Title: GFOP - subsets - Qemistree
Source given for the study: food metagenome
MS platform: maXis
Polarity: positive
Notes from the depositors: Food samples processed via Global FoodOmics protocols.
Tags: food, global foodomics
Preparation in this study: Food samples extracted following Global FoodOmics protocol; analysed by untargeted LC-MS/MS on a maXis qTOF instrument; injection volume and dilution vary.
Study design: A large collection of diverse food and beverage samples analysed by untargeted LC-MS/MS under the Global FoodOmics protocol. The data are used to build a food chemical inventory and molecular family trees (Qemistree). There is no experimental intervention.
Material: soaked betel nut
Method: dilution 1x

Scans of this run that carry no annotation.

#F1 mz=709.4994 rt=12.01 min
mz = [90.974, 641.441, 641.512, 642.513, 643.520, 707.438]
relInt = [4, 2, 100, 44, 13, 2]

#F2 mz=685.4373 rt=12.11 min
mz = [615.497, 616.501, 617.495, 685.437]
relInt = [26, 13, 2, 100]

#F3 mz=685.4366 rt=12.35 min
mz = [684.444, 685.436, 685.522, 685.582]
relInt = [6, 100, 5, 6]

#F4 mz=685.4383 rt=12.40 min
mz = [684.615, 685.436, 685.583, 685.619]
relInt = [5, 100, 5, 7]

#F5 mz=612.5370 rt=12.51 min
mz = [237.978, 283.266, 308.294, 550.418, 609.344, 612.534]
relInt = [4, 5, 4, 5, 7, 100]

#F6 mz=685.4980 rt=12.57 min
mz = [90.979, 301.210, 617.512, 618.516, 619.523, 682.562]
relInt = [4, 2, 100, 51, 6, 5]

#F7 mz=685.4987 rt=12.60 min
mz = [90.976, 617.513, 618.517, 619.517, 682.568]
relInt = [6, 100, 47, 11, 2]

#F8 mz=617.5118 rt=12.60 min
mz = [477.989, 540.015, 558.016, 615.583, 617.511]
relInt = [8, 10, 7, 8, 100]
